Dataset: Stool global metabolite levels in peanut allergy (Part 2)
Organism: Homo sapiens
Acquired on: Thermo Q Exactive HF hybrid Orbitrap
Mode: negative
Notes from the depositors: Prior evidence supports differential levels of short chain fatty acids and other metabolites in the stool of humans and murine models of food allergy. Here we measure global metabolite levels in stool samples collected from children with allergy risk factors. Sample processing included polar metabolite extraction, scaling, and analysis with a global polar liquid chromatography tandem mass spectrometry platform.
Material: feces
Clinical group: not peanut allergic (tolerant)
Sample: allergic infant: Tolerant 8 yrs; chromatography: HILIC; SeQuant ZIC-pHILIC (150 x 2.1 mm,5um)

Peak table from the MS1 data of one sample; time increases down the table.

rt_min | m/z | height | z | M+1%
0.32 | 169.0976 | 3.8e4 | - | -
0.34 | 128.0346 | 3.8e4 | - | -
0.36 | 89.0386 | 1.1e5 | - | -
0.36 | 174.9856 | 3.7e4 | - | -
0.43 | 129.0550 | 7.7e4 | - | -
0.45 | 122.9668 | 1.5e5 | - | -
0.45 | 128.0347 | 3.8e4 | - | -
0.47 | 105.9351 | 3.8e4 | - | -
0.49 | 235.1700 | 6.3e4 | - | -
0.54 | 109.0400 | 4.1e4 | - | -
0.58 | 89.0382 | 4.7e4 | - | -
0.60 | 156.9426 | 3.5e4 | - | -
0.67 | 83.0240 | 5.4e4 | - | -
0.69 | 169.0977 | 4.2e4 | - | -
0.76 | 92.0243 | 3.8e4 | 1 | 8
0.78 | 105.9351 | 4.1e4 | - | -
0.84 | 116.9279 | 3.5e4 | - | -
0.86 | 115.0392 | 5.4e4 | - | -
0.91 | 114.9354 | 4.3e4 | - | -
0.97 | 129.0914 | 4.4e4 | - | -
1.00 | 115.0393 | 4.6e4 | - | -
1.02 | 93.0179 | 3.8e4 | - | -
1.08 | 92.0206 | 6.8e4 | - | -
1.11 | 129.0549 | 5.0e4 | - | -
1.11 | 105.9351 | 3.7e4 | - | -
1.13 | 80.0107 | 6.3e4 | - | -
1.15 | 101.0234 | 6.1e4 | - | -
1.15 | 115.0392 | 4.2e4 | - | -
1.17 | 91.0389 | 7.6e4 | - | -
1.17 | 101.9799 | 3.8e4 | - | -
1.19 | 109.0399 | 4.8e4 | - | -
1.19 | 114.9355 | 4.0e4 | - | -
1.19 | 129.0913 | 3.7e4 | - | -
1.22 | 129.0550 | 5.3e4 | - | -
1.22 | 89.0079 | 4.0e4 | - | -
1.24 | 95.9791 | 3.7e4 | - | -
1.30 | 89.0382 | 3.5e4 | - | -
1.33 | 101.9799 | 3.8e4 | - | -
1.35 | 116.9277 | 4.0e4 | - | -
1.40 | 101.0234 | 5.5e4 | - | -
1.46 | 114.9355 | 4.6e4 | - | -
1.49 | 169.0977 | 5.1e4 | - | -
1.49 | 93.0178 | 3.9e4 | - | -
1.51 | 156.9425 | 4.0e4 | - | -
1.54 | 89.0084 | 4.1e4 | - | -
1.56 | 125.0350 | 4.7e4 | - | -
1.63 | 109.0399 | 4.1e4 | - | -
1.65 | 91.0389 | 7.4e4 | - | -
1.67 | 87.0077 | 4.9e4 | - | -
1.67 | 89.0081 | 4.0e4 | - | -
1.76 | 89.0081 | 4.1e4 | - | -
1.76 | 116.9277 | 3.5e4 | - | -
1.80 | 101.0234 | 4.0e4 | - | -
1.80 | 89.0389 | 3.8e4 | - | -
1.82 | 114.9355 | 4.2e4 | - | -
1.82 | 93.0178 | 4.1e4 | - | -
1.96 | 103.9980 | 6.8e4 | - | -
1.98 | 272.9217 | 6.3e4 | - | -
1.98 | 125.0349 | 4.3e4 | - | -
2.00 | 91.0388 | 7.3e4 | - | -
2.02 | 93.0178 | 4.2e4 | - | -
2.05 | 101.9799 | 3.8e4 | - | -
2.09 | 334.8960 | 8.4e4 | - | -
2.09 | 129.0550 | 5.5e4 | - | -
2.16 | 91.0388 | 6.3e4 | - | -
2.16 | 105.9350 | 4.0e4 | - | -
2.16 | 125.0349 | 3.8e4 | - | -
2.18 | 101.0234 | 4.0e4 | - | -
2.18 | 95.9792 | 3.8e4 | - | -
2.18 | 237.1242 | 3.5e4 | - | -
2.20 | 294.9035 | 1.3e5 | 1 | 5
2.20 | 89.0385 | 4.0e4 | - | -
2.22 | 93.0178 | 4.9e4 | - | -
2.27 | 90.9703 | 1.7e5 | - | -
2.31 | 400.8678 | 8.5e4 | - | -
2.31 | 129.0913 | 4.2e4 | - | -
2.33 | 172.9574 | 4.9e4 | - | -
2.35 | 101.9799 | 3.5e4 | - | -
2.40 | 228.9316 | 2.5e5 | - | -
2.40 | 184.9675 | 1.4e5 | - | -
2.40 | 91.0388 | 6.9e4 | - | -
2.40 | 89.0388 | 3.9e4 | - | -
2.44 | 122.9667 | 2.4e5 | - | -
2.44 | 156.9426 | 4.6e4 | - | -
2.47 | 162.9595 | 1.7e5 | - | -
2.47 | 222.9146 | 3.7e4 | - | -
2.49 | 93.0003 | 7.7e4 | - | -
2.51 | 80.0107 | 6.6e4 | - | -
2.51 | 114.9354 | 4.7e4 | - | -
2.51 | 109.0398 | 3.6e4 | - | -
2.53 | 123.9014 | 4.1e4 | - | -
2.55 | 105.9350 | 3.5e4 | - | -
2.60 | 93.0003 | 9.0e4 | - | -
2.60 | 87.0077 | 4.7e4 | - | -
2.62 | 92.0206 | 1.7e5 | 1 | 6
2.62 | 92.0243 | 5.2e4 | - | -
2.64 | 85.0285 | 3.6e4 | - | -
2.67 | 74.9897 | 1.2e5 | - | -
2.67 | 93.0178 | 8.3e4 | - | -
2.67 | 115.0392 | 3.6e4 | - | -
